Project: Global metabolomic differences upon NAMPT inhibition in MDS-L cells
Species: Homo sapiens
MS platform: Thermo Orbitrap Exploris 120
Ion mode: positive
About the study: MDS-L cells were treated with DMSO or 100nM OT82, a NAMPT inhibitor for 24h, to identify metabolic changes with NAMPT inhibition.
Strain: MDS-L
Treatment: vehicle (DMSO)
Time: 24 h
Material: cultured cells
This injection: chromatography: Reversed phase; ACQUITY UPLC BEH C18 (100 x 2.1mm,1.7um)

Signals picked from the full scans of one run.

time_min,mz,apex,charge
1.75,709.649,3.8e5,-
1.75,621.444,3.4e5,-
1.75,621.570,2.9e5,-
1.75,710.508,2.5e5,-
1.75,623.318,2.4e5,2
1.75,711.934,2.3e5,1
1.75,828.758,2.3e5,-
1.75,623.193,2.3e5,2
1.75,830.421,1.6e5,-
1.75,324.420,1.1e5,-
1.75,263.935,1.1e5,-
1.75,267.784,9.5e4,-
1.75,166.086,9.1e4,-
1.75,334.730,8.6e4,-
1.75,267.985,6.7e4,-
1.75,623.068,5.5e4,-
1.75,155.993,4.1e4,-
1.75,95.044,3.2e4,-
1.75,149.956,4.7e5,-
1.75,217.105,4.3e5,-
1.75,712.650,4.0e5,-
1.75,232.154,3.9e5,1
1.75,712.793,2.4e5,-
1.75,195.123,2.2e5,-
1.75,708.225,1.8e5,-
1.75,623.569,1.8e5,-
1.75,826.429,1.5e5,-
1.75,826.262,1.4e5,-
1.75,708.511,1.4e5,-
1.75,708.655,1.2e5,-
1.75,426.218,1.1e5,-
1.75,324.621,9.0e4,-
1.75,192.138,8.7e4,-
1.75,619.948,8.5e4,-
1.75,826.596,8.4e4,-
1.75,334.479,7.6e4,-
1.75,441.189,4.2e4,-
1.75,708.368,1.7e5,-
1.75,314.092,1.3e5,-
1.75,299.695,8.1e4,-
1.75,705.797,6.9e4,-
1.75,620.324,4.4e4,-
1.76,347.226,1.2e5,-
1.76,347.628,1.1e5,-
1.76,336.887,1.1e5,-
1.76,112.520,1.0e5,-
1.76,289.690,8.7e4,-
1.76,389.588,8.4e4,-
1.76,91.028,7.8e4,-
1.76,304.864,4.1e4,-
1.76,285.400,3.3e4,-
1.76,294.861,4.4e5,-
1.76,292.192,3.0e5,-
1.76,292.443,2.4e5,-
1.76,290.791,2.3e5,-
1.76,290.591,2.0e5,-
1.76,176.074,1.7e5,-
1.76,362.987,1.6e5,-
1.76,363.238,1.5e5,-
1.76,256.175,1.4e5,-
1.76,347.427,1.4e5,-
1.76,336.720,8.5e4,-
1.76,146.118,8.2e4,-
1.76,114.017,5.4e4,-
1.76,347.828,5.1e4,-
1.76,100.513,4.2e4,-
1.76,160.097,3.2e4,-
1.77,261.144,1.0e5,-
1.77,158.986,9.7e4,-
1.77,275.110,8.0e4,-
1.77,147.031,6.3e4,-
1.77,175.977,5.3e4,-
1.77,365.194,4.0e4,-
1.77,173.081,3.4e4,-
1.77,313.397,2.1e5,-
1.77,370.033,1.5e5,-
1.77,328.203,1.1e5,-
1.77,319.399,6.9e4,-
1.77,370.434,6.3e4,-
1.77,224.128,4.6e4,-
1.78,115.964,3.4e5,-
1.78,283.175,3.0e5,-
1.78,300.202,3.0e5,-
1.78,305.157,2.9e5,-
1.78,156.991,2.8e5,-
1.78,320.700,2.1e5,-
1.78,139.988,1.1e5,-
1.78,157.989,8.6e4,-
1.78,133.975,7.3e4,-
1.78,140.068,5.8e4,-
1.78,169.086,5.4e4,-
1.78,173.030,4.7e4,-
1.78,185.081,4.4e4,-
1.78,398.997,4.3e4,-
1.78,141.983,4.0e4,-
1.78,157.084,2.9e5,-
1.78,99.081,1.8e5,-
1.78,117.960,1.5e5,-
1.78,342.875,1.2e5,-
1.78,180.102,1.0e5,-
1.78,101.012,1.0e5,-
1.79,316.212,2.5e5,-
1.79,349.183,2.4e5,-
1.79,327.201,2.0e5,-
1.79,115.076,1.1e5,-
1.79,135.102,1.1e5,-
1.79,225.110,1.1e5,-
1.79,118.030,9.1e4,-
1.79,659.826,4.9e5,-
1.79,246.170,4.6e5,-
1.79,952.633,3.9e5,-
1.79,659.594,3.7e5,-
1.79,393.210,2.6e5,-
1.80,659.902,4.7e5,-
1.80,714.977,4.7e5,-
1.80,857.170,4.5e5,-
1.80,952.522,4.4e5,-
1.80,779.246,4.2e5,-
1.80,788.945,4.1e5,-
1.80,952.409,3.9e5,-
1.80,659.980,3.9e5,-
1.80,766.777,3.3e5,-
1.80,933.061,3.0e5,-
1.80,933.001,3.0e5,-
1.80,845.155,2.8e5,-
1.80,739.701,2.8e5,-
1.80,845.227,2.7e5,-
1.80,789.012,2.6e5,-
1.80,779.975,2.4e5,-
1.80,857.771,2.3e5,-
1.80,952.967,2.2e5,-
1.80,739.761,2.0e5,-
1.80,766.623,1.8e5,-
1.80,933.235,1.4e5,-
1.80,775.517,1.4e5,-
1.80,788.878,3.1e5,-
1.80,932.883,2.4e5,-
1.80,712.224,1.2e5,-
1.80,933.296,1.4e5,-
1.81,757.353,4.3e5,-
1.81,658.655,3.7e5,-
1.81,774.522,3.3e5,-
1.82,721.336,4.4e5,-
1.82,721.098,4.3e5,-
1.82,721.480,3.1e5,-
1.82,890.827,3.0e5,-
1.82,722.577,2.8e5,-
1.82,841.336,4.1e5,-
1.82,757.154,3.6e5,-
1.82,834.497,3.0e5,-
1.82,893.447,2.7e5,-
1.83,797.108,4.9e5,-
1.83,829.915,4.4e5,-
1.83,792.723,4.1e5,-
1.83,770.310,2.6e5,-
1.83,127.039,3.0e5,-
1.84,797.056,4.5e5,-
1.84,213.142,4.8e5,-
1.84,343.212,3.7e5,-
1.84,112.520,3.0e5,-
1.85,118.086,2.9e5,-
1.85,171.993,1.6e5,-
1.85,267.120,1.5e5,-
1.85,99.531,1.3e5,-
1.85,94.045,3.2e5,-
1.85,73.065,2.0e5,-
1.85,169.086,1.8e5,-
1.85,144.066,1.5e5,-
1.86,112.519,3.3e5,-
1.86,240.181,2.8e5,-
1.86,245.136,2.0e5,-
1.86,100.014,2.0e5,-
1.86,283.115,1.4e5,-
1.86,119.086,4.2e5,-
1.86,321.131,1.8e5,-
1.86,209.115,1.8e5,-
1.86,325.126,1.7e5,-
1.86,355.064,1.6e5,-
1.86,194.115,1.5e5,-
1.86,257.168,1.4e5,-
1.86,121.065,1.4e5,-
1.86,124.039,1.1e5,-
1.87,100.076,3.6e5,-
1.87,361.222,1.9e5,-
1.87,265.105,1.5e5,-
1.87,112.967,1.5e5,-
1.87,87.004,1.2e5,-
1.87,441.246,9.9e4,-
1.87,90.008,3.4e5,-
1.87,172.133,9.7e4,-
1.88,329.160,4.4e5,-
1.88,309.127,4.0e5,-
1.88,102.092,9.0e4,-
1.88,251.185,2.2e5,-
1.88,120.026,1.4e5,-
1.88,186.222,1.1e5,-
1.88,491.288,1.1e5,-
1.88,155.992,1.1e5,-
1.88,167.013,7.8e4,-
1.89,137.133,4.1e5,-
